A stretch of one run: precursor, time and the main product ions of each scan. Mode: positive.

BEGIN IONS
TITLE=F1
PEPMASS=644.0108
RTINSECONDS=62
125.990 13
202.921 12
228.934 17
272.015 12
275.948 19
293.049 16
436.094 12
477.019 14
518.023 11
522.057 16
541.995 12
602.025 41
603.032 11
644.008 100
END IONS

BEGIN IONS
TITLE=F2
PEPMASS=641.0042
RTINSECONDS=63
401.011 23
415.993 19
433.780 10
476.003 10
488.270 22
498.814 12
518.029 10
602.024 100
602.104 14
603.014 22
621.992 13
638.959 8
639.262 13
641.004 32
END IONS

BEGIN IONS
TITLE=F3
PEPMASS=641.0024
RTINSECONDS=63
286.032 25
331.962 19
436.794 21
452.936 24
476.006 22
484.994 20
490.433 28
513.669 20
540.024 25
583.067 20
595.950 23
601.656 21
602.036 100
604.983 30
END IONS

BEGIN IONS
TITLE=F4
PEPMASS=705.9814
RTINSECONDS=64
222.887 13
375.032 12
523.819 18
553.963 12
581.985 18
583.077 14
602.009 12
603.020 34
621.071 15
644.005 26
644.072 21
645.010 28
665.947 18
705.979 100
END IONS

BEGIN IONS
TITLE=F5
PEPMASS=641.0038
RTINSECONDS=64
209.265 18
232.982 15
318.061 13
321.000 15
327.831 12
394.088 12
447.031 16
540.006 10
579.090 8
582.017 15
602.017 100
622.045 11
637.983 12
638.966 13
END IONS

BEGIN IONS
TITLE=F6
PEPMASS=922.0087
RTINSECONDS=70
297.139 8
303.128 10
529.352 10
530.965 8
591.951 9
622.035 11
623.044 16
683.700 12
695.933 8
723.007 8
727.463 11
735.812 12
842.597 8
922.011 100
END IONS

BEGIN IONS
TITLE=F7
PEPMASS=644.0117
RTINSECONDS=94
126.938 10
245.059 13
269.940 9
270.001 11
368.018 10
400.154 12
456.991 13
481.002 14
539.964 13
540.013 14
602.027 51
603.024 10
639.985 16
644.011 100
END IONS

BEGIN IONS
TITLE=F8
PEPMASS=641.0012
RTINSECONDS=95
311.760 17
321.163 12
439.163 12
458.180 15
487.012 15
491.027 16
491.181 16
541.981 12
562.021 13
578.160 17
601.978 16
602.031 100
603.016 23
637.989 12
END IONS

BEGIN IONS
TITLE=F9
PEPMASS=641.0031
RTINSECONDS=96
213.120 14
278.005 13
300.993 17
308.828 15
456.006 12
467.001 10
493.038 12
511.243 10
517.982 9
582.022 9
601.965 14
602.023 100
602.117 11
603.017 16
END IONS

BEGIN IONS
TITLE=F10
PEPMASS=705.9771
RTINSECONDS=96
267.994 13
322.965 13
341.188 13
415.962 14
476.742 18
529.918 13
542.214 19
602.030 54
603.039 42
622.015 41
644.013 54
645.019 20
685.952 20
705.978 100
END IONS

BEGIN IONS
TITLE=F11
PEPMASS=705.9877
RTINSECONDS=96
178.047 17
357.049 18
418.050 16
533.079 17
569.951 17
582.025 22
600.975 16
602.024 55
618.114 22
622.022 28
644.008 82
685.974 28
686.989 17
705.995 100
END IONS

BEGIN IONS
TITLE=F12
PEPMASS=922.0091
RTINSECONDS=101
248.989 9
281.919 11
310.967 9
396.984 10
453.932 7
498.161 7
514.186 10
536.789 7
571.311 8
644.023 10
715.986 8
791.944 12
862.008 10
922.006 100
END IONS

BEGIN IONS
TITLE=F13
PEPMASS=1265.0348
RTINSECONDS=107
351.206 10
475.865 11
569.124 11
596.383 12
644.005 100
645.004 18
782.303 8
863.944 11
895.841 9
954.881 10
984.580 11
1013.298 7
1118.411 11
1192.771 10
END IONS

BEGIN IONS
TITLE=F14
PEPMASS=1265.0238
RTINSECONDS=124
158.958 10
295.096 14
535.926 12
536.098 10
588.532 14
626.359 9
634.588 13
644.013 100
645.009 40
791.751 11
837.582 11
842.729 12
876.847 11
911.679 13
END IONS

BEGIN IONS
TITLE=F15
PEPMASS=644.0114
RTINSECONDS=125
166.941 15
233.909 10
267.982 8
310.162 11
316.961 8
351.998 8
371.978 11
412.932 8
455.992 22
563.021 15
583.027 9
602.016 54
603.044 14
644.003 100
END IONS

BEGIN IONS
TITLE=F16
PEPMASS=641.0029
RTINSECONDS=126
216.932 16
279.009 15
332.951 8
418.140 12
418.878 16
451.097 9
494.277 12
540.015 12
541.016 12
601.208 7
602.026 100
603.039 30
604.033 9
624.069 7
END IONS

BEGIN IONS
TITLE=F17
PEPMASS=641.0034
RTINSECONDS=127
136.064 19
343.189 22
457.979 18
464.067 16
542.009 19
562.002 18
569.326 16
582.006 17
585.041 16
602.025 100
603.038 20
603.163 18
603.984 17
641.010 49
END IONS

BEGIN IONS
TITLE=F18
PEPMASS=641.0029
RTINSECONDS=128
126.975 28
269.934 14
308.882 21
484.882 13
510.912 27
518.007 15
520.003 26
601.963 14
602.027 100
602.296 22
603.028 27
604.041 26
606.023 29
622.027 17
END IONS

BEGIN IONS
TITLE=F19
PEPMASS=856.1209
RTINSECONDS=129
163.985 10
193.017 10
248.896 10
458.975 7
464.554 12
574.808 10
644.014 100
645.019 20
666.656 12
723.981 7
737.699 7
774.706 11
782.204 7
853.053 8
END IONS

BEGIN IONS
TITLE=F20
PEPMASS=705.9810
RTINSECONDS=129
269.007 11
367.991 15
399.860 15
502.017 14
538.031 14
568.736 15
581.875 11
581.981 17
602.010 49
603.052 16
623.040 20
644.015 62
685.993 25
705.976 100
END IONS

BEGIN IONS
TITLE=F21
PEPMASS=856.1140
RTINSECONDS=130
197.043 10
236.100 12
389.899 9
454.901 11
519.199 10
622.020 10
623.652 10
644.016 100
645.005 19
649.973 10
667.914 10
680.048 11
724.020 12
815.194 9
END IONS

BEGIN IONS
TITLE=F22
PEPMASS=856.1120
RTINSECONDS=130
194.844 11
237.110 23
279.125 11
422.482 10
443.539 9
471.904 9
510.967 13
622.031 13
623.043 9
644.010 100
644.075 17
645.025 11
661.080 9
665.170 9
END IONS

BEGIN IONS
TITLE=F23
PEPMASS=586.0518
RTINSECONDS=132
245.943 11
309.957 12
391.966 10
393.974 13
402.863 10
411.968 11
413.999 9
419.006 9
465.172 9
475.959 10
478.003 8
557.942 9
558.016 100
586.051 38
END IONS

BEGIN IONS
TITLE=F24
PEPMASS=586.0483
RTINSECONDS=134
161.134 12
186.001 14
224.980 13
237.988 11
287.952 10
336.087 12
393.968 12
455.990 26
494.004 11
496.004 10
521.148 13
558.022 100
560.023 11
586.047 15
END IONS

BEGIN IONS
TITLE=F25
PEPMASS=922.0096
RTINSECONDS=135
211.130 13
231.891 15
263.075 10
266.103 11
299.075 11
373.838 8
471.505 7
551.077 11
634.029 16
643.992 10
691.568 11
833.882 12
874.075 9
922.009 100
END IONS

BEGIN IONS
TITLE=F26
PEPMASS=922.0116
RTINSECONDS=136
214.901 13
286.946 19
301.151 19
379.157 17
416.045 13
436.426 22
438.992 12
622.065 14
643.990 12
644.021 12
714.932 11
768.663 14
778.929 11
922.003 100
END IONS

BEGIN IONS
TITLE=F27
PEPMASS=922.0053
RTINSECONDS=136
224.902 13
224.982 12
235.058 16
257.078 12
408.992 13
505.039 13
539.045 14
540.999 17
637.900 13
644.023 12
663.984 14
852.146 12
907.210 12
921.999 100
END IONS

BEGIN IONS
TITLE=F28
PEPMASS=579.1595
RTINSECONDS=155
146.068 6
270.071 10
291.030 6
299.125 9
301.073 100
302.082 18
302.127 9
325.046 7
332.949 6
347.032 8
362.952 11
372.987 12
375.025 7
406.057 6
END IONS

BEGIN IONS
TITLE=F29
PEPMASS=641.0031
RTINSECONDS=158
283.036 12
301.083 8
374.924 10
393.112 10
452.992 11
515.028 9
537.996 12
582.028 10
601.844 11
602.023 100
602.245 11
603.025 16
603.065 12
640.998 17
END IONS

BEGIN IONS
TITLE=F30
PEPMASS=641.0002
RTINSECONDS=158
258.061 13
272.107 15
276.029 17
324.143 12
372.019 16
395.015 18
518.020 13
523.171 16
573.062 18
602.029 100
603.038 31
604.063 17
637.979 14
640.997 13
END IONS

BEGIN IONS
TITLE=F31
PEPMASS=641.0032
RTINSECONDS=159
212.113 15
300.979 10
333.018 12
333.099 14
423.026 9
478.031 10
540.000 14
541.003 9
559.001 10
601.948 10
602.026 100
602.081 15
603.050 10
637.986 18
END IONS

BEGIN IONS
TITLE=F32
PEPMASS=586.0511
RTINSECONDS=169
145.998 17
182.043 12
197.129 11
198.040 10
206.968 13
265.942 10
267.090 11
284.004 14
288.954 12
331.980 11
557.891 13
558.026 100
559.030 19
586.055 13
END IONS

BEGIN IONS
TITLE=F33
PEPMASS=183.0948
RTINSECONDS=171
97.968 27
115.040 12
118.986 4
123.076 9
125.021 12
126.968 6
142.042 6
181.008 8
183.091 100
END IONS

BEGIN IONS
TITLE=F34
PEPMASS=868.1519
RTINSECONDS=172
247.134 100
248.134 40
324.168 15
335.125 13
379.138 22
449.093 17
483.942 17
495.166 14
536.908 16
547.022 19
551.170 18
562.499 16
644.008 66
644.105 14
END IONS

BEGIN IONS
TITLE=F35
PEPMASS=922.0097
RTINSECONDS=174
167.040 100
211.097 94
305.206 81
345.080 72
461.060 63
498.111 60
499.491 82
579.990 69
581.129 69
586.587 68
593.994 85
601.045 63
838.148 94
880.772 63
END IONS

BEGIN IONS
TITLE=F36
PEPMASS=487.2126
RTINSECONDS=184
108.047 11
109.107 16
140.021 11
186.071 12
192.185 10
226.115 13
243.040 13
248.163 10
261.124 10
304.029 11
331.031 10
344.949 9
464.955 10
487.218 100
END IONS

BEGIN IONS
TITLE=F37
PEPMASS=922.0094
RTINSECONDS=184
297.961 72
299.070 81
301.134 65
303.139 72
309.166 73
387.134 65
428.014 89
521.130 88
535.033 80
543.771 100
583.252 78
583.456 83
720.826 92
770.133 73
END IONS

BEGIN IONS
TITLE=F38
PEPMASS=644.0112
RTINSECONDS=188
245.079 17
280.081 18
283.087 14
315.056 23
325.164 19
386.041 15
403.297 14
440.078 14
444.085 17
463.128 18
497.662 14
582.017 13
602.025 100
603.030 17
END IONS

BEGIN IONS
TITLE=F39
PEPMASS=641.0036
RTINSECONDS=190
134.062 19
239.116 17
297.196 14
297.988 18
307.133 13
310.107 19
317.083 17
361.129 14
397.045 13
407.049 13
511.109 15
582.006 30
590.052 14
602.028 100
END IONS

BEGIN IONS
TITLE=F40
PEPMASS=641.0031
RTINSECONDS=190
286.960 11
292.898 10
334.004 9
421.008 10
451.462 12
477.729 9
480.665 9
555.087 15
582.013 11
602.023 100
603.019 41
604.003 10
633.514 9
637.959 10
END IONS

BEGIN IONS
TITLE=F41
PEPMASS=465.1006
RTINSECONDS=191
111.052 12
133.105 16
145.976 9
179.037 9
199.151 9
209.135 9
228.126 9
272.052 10
285.121 14
290.976 10
294.059 10
303.051 100
304.052 16
304.100 11
END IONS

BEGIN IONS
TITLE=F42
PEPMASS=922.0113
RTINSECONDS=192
223.086 12
285.157 16
301.070 12
338.063 15
420.016 21
476.535 12
493.469 14
523.072 15
667.079 13
676.635 14
763.207 13
817.656 13
882.056 14
922.010 100
END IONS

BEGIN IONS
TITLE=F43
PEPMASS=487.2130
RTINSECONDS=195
172.112 7
185.009 7
229.155 7
231.076 7
238.010 9
245.122 9
325.180 10
327.092 9
333.086 7
335.126 9
340.155 7
355.165 14
383.146 7
487.216 100
END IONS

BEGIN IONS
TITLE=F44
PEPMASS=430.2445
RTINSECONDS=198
115.040 12
123.119 14
159.041 6
159.067 36
163.041 7
178.102 8
216.123 100
217.127 21
242.140 13
269.023 7
309.996 6
327.999 7
370.010 6
430.246 15
END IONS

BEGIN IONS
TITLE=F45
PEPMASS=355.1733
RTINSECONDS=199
97.032 11
109.099 7
131.086 6
143.046 7
155.038 4
177.083 7
179.044 6
187.002 4
204.973 6
243.102 6
260.057 5
260.131 5
353.080 5
355.177 100
END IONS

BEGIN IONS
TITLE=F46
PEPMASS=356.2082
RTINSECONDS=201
119.077 58
194.125 73
203.057 53
204.135 69
219.002 100
230.043 62
238.003 64
244.016 99
245.069 84
245.119 74
259.062 57
265.050 71
285.082 56
304.841 75
END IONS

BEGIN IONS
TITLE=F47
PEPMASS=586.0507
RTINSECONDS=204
146.089 25
214.080 15
259.148 19
267.127 17
280.131 16
300.176 17
329.254 15
331.958 17
363.076 17
411.964 15
438.096 21
445.041 19
466.066 15
558.011 100
END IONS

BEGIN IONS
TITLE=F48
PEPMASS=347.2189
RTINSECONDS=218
95.076 11
123.079 26
127.023 15
140.105 19
147.117 15
155.107 28
155.196 12
168.104 12
183.062 13
200.131 100
200.805 15
201.107 20
201.135 25
224.154 13
END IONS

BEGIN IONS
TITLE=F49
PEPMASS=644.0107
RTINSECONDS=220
147.045 14
248.981 14
254.933 14
309.035 21
330.044 15
466.272 15
469.776 13
477.992 14
498.030 16
602.016 100
602.070 17
622.029 15
639.954 13
644.009 53
END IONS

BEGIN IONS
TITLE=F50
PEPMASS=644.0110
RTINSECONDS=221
145.030 24
188.004 21
206.040 16
216.978 18
309.963 18
311.031 21
319.973 15
444.210 16
518.013 16
545.292 17
561.247 17
602.021 100
620.009 18
644.005 52
END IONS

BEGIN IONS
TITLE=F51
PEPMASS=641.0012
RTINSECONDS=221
149.060 13
319.098 8
349.002 11
363.179 9
411.841 10
415.265 9
417.197 9
453.190 9
460.245 8
503.092 9
540.007 12
579.913 11
596.657 10
602.018 100
END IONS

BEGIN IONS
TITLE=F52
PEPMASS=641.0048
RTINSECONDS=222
275.134 11
339.009 15
399.107 10
445.176 12
447.006 13
455.975 10
518.009 18
522.010 13
538.009 11
602.024 100
603.018 11
622.018 22
631.001 11
641.006 28
END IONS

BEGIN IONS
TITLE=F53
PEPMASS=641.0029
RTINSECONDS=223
97.087 19
277.032 13
325.165 16
326.119 17
345.024 14
349.157 15
398.174 18
404.164 19
582.017 14
584.127 13
602.028 100
602.107 23
603.022 41
641.013 51
END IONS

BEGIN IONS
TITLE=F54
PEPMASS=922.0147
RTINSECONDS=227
363.109 15
409.258 15
443.101 15
509.116 14
536.548 14
611.329 15
621.431 20
623.158 13
668.227 17
679.701 21
763.177 13
775.724 13
808.940 14
922.013 100
END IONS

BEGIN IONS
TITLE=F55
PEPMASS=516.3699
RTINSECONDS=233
119.083 7
132.110 6
153.053 6
185.100 5
200.139 5
208.167 5
233.040 5
247.127 5
311.125 6
484.345 13
485.363 10
486.354 7
500.264 5
516.373 100
END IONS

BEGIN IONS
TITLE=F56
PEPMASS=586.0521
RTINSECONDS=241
123.120 20
133.067 17
232.101 18
248.928 17
253.140 17
272.939 25
431.013 17
436.085 16
475.994 24
480.115 19
545.326 20
558.024 100
559.009 23
586.045 31
END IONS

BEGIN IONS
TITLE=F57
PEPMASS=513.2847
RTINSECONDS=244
133.137 95
163.114 81
181.048 75
189.172 99
195.088 71
217.155 76
221.061 77
242.195 100
295.072 89
300.174 88
313.211 75
442.052 80
447.252 72
449.294 74
END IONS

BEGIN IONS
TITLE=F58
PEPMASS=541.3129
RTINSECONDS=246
113.065 24
159.116 14
197.124 24
200.093 17
201.052 16
247.940 16
276.139 13
345.139 12
429.048 13
475.075 13
503.277 13
539.289 18
539.319 27
541.313 100
END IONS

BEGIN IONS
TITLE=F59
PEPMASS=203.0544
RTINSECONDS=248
110.017 16
125.009 17
147.107 8
176.089 8
184.035 14
185.045 100
186.048 65
187.059 17
189.056 17
189.113 6
194.152 8
203.054 20
END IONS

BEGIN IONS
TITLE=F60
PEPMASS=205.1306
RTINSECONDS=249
98.996 11
121.082 16
125.008 19
134.981 9
154.082 12
162.142 12
179.023 13
184.038 23
185.042 40
186.048 100
187.042 15
188.048 7
188.128 11
203.052 14
END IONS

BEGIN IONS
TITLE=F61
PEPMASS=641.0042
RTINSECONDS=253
111.081 15
199.114 12
257.122 12
291.980 13
356.122 16
510.079 14
515.696 13
547.139 12
582.010 18
595.007 13
600.021 15
602.025 100
603.011 12
638.343 16
END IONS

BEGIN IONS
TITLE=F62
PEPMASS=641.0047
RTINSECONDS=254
151.116 28
193.082 28
311.138 34
318.985 25
449.285 24
496.065 27
549.202 29
554.002 27
602.029 100
603.317 25
604.036 24
608.271 33
621.377 26
638.394 29
END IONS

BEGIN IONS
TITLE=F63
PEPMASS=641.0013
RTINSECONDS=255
173.017 10
225.063 14
281.182 9
318.196 11
319.688 12
321.001 13
408.109 11
427.021 11
455.932 11
562.011 14
591.292 10
602.023 100
603.029 17
626.315 11
END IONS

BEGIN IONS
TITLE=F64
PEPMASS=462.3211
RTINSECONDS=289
149.135 27
151.085 19
159.113 16
171.136 17
179.007 31
179.053 16
187.152 20
203.134 19
224.090 21
308.932 16
321.199 17
361.195 17
382.266 17
462.320 100
END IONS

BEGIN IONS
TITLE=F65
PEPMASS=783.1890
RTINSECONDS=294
119.053 12
147.046 100
148.048 13
162.124 4
181.119 4
184.071 4
278.177 5
287.056 13
314.126 5
343.058 4
361.147 4
498.160 6
525.322 5
636.173 4
END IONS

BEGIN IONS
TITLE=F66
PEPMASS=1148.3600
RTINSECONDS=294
145.047 9
309.122 9
393.114 9
483.350 9
503.146 9
525.320 17
527.333 100
528.332 17
529.353 17
557.567 10
644.001 28
645.016 12
646.019 10
691.149 9
END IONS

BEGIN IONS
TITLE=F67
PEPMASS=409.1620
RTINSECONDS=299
95.049 100
117.078 79
134.110 65
147.114 74
158.058 52
191.181 73
213.057 59
279.083 59
294.182 48
300.167 69
300.920 70
305.205 52
309.254 63
372.215 74
END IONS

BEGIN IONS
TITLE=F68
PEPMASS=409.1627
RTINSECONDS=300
109.099 54
140.989 56
165.092 100
178.127 45
202.090 68
243.820 80
261.217 84
263.077 61
270.107 81
293.176 72
313.206 53
377.258 51
393.387 62
END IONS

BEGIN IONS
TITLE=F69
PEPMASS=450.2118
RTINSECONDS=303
137.092 21
143.086 18
188.143 67
199.103 16
203.143 16
210.126 24
241.247 17
250.943 16
259.121 17
285.074 21
330.170 16
390.181 29
391.180 19
450.210 100
END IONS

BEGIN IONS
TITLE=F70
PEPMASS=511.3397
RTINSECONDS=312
115.019 17
159.119 18
164.074 12
186.020 12
201.162 11
217.112 13
245.157 18
298.255 11
310.866 12
383.926 11
404.244 11
467.337 15
509.310 19
511.332 100
END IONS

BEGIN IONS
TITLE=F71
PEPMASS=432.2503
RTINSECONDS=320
101.065 12
175.017 25
181.022 7
189.007 8
201.161 10
227.050 9
231.074 20
275.071 17
316.182 8
331.129 100
332.142 13
333.127 7
362.105 9
387.188 15
END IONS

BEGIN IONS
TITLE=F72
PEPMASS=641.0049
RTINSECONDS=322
123.126 21
174.039 16
187.072 21
193.089 20
275.201 17
307.140 18
346.208 16
367.293 21
457.370 15
507.309 16
565.245 20
586.743 16
602.029 100
641.006 17
END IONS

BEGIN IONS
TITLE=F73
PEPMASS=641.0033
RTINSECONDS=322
109.104 36
115.089 95
116.070 31
173.090 29
209.080 32
293.134 31
310.933 30
385.310 85
386.316 36
602.017 100
603.021 36
623.239 42
625.262 93
626.262 34
END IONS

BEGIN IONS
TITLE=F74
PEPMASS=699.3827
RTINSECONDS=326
97.027 26
98.985 45
119.086 26
133.107 30
145.048 26
177.163 24
191.178 53
201.160 29
203.179 100
243.031 46
411.359 54
437.195 49
439.352 47
498.729 25
END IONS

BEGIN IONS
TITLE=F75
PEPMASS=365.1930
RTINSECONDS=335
145.044 14
145.100 11
171.118 16
215.091 12
222.851 11
247.154 16
249.147 12
251.039 10
301.898 13
303.172 12
331.949 11
339.253 15
343.240 16
365.197 100
END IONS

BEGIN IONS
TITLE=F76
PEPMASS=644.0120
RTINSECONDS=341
111.082 19
115.086 26
121.105 18
135.083 21
142.048 16
184.107 19
194.106 17
350.288 20
353.310 19
563.229 24
602.028 100
628.398 18
641.414 26
644.006 56
END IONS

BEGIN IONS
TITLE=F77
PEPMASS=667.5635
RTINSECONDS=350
115.088 15
174.076 4
349.284 6
367.297 9
368.279 7
385.311 14
397.342 5
403.311 8
540.010 5
622.030 100
622.108 9
623.030 13
624.026 8
667.557 9
END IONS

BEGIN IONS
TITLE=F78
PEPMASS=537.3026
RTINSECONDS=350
105.066 10
140.993 11
191.189 8
203.065 7
216.124 7
229.015 10
239.131 12
255.128 7
348.191 8
351.098 8
365.154 9
443.316 7
520.344 7
537.297 100
END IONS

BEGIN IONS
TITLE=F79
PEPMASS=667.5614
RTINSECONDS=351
115.089 16
116.071 8
265.252 6
266.212 10
349.288 18
368.282 7
385.307 15
397.340 9
403.324 6
558.016 5
622.028 100
623.034 20
624.040 5
667.563 13
END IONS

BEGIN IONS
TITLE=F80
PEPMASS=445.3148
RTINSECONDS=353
153.019 4
159.085 4
163.006 4
163.151 5
173.135 4
187.039 4
187.145 4
191.049 4
225.167 4
270.126 4
333.151 4
341.264 4
407.292 5
445.316 100
END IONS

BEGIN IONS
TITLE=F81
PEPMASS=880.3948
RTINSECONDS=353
194.088 16
209.110 14
295.198 14
301.111 16
313.271 14
378.257 16
535.201 14
701.191 14
706.252 15
760.354 14
810.453 14
820.351 19
821.365 21
880.387 100
END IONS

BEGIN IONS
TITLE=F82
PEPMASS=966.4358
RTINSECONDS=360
182.102 81
208.127 79
212.845 88
243.097 93
276.261 66
291.045 67
363.254 70
433.255 100
563.304 70
597.327 72
612.324 89
757.626 86
779.685 86
907.415 67
END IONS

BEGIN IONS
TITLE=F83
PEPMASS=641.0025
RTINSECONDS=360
115.089 100
116.072 20
239.236 18
349.285 45
350.287 15
367.296 18
371.334 27
385.310 36
386.306 17
403.332 15
554.282 22
602.020 29
605.551 20
622.034 15
END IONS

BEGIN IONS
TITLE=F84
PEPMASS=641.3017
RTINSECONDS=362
115.088 100
148.084 18
208.060 27
349.285 25
350.283 32
367.324 26
368.276 38
385.310 62
386.309 29
403.317 25
484.210 24
556.234 25
609.267 35
639.252 18
END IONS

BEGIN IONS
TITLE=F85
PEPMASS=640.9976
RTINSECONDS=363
115.088 79
116.068 25
350.283 33
367.299 50
368.285 21
372.326 23
385.307 100
386.313 27
403.318 43
602.016 33
605.519 26
608.274 23
609.265 27
639.252 23
END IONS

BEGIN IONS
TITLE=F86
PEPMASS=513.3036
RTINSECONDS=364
105.072 11
133.064 10
154.088 11
171.027 14
171.115 10
203.116 14
217.985 10
225.102 10
231.050 10
365.276 11
388.654 12
427.166 11
495.074 11
513.306 100
END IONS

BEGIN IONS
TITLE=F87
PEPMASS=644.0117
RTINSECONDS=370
115.089 100
116.091 23
173.092 17
212.145 14
225.180 16
349.288 17
350.270 18
367.297 32
385.307 44
386.309 20
403.316 27
596.250 15
641.316 18
641.557 34
END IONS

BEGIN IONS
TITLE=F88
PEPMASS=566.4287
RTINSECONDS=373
151.079 6
166.162 7
199.182 80
200.189 13
227.177 100
228.184 20
269.210 6
295.231 11
340.261 29
341.272 9
350.254 7
381.022 6
384.211 6
425.347 6
END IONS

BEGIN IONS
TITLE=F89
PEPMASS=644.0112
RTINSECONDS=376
115.086 100
116.074 40
308.303 29
349.287 81
368.283 71
385.310 71
386.303 34
403.320 70
582.284 25
602.018 35
641.245 50
641.299 63
641.539 46
642.295 36
END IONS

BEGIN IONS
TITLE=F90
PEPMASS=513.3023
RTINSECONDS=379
133.064 9
138.097 7
175.154 9
199.021 40
207.136 9
217.028 14
233.187 12
246.991 8
337.272 100
338.277 42
339.288 18
339.394 9
379.289 16
513.302 12
END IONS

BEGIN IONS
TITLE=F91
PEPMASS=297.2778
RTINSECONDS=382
117.071 42
136.119 46
158.191 72
174.951 71
186.221 79
216.148 79
223.109 100
227.061 96
228.993 75
230.083 94
234.105 68
247.895 77
249.085 47
261.129 45
END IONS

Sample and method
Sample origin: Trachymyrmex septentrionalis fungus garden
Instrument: maXis
Extract: dichloromethane-methanol 2:1
Latitude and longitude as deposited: 35.86 N, 78.76 W
Material: fungus garden
Method: reverse phase C18, ESI positive, maXis Q-TOF
Study: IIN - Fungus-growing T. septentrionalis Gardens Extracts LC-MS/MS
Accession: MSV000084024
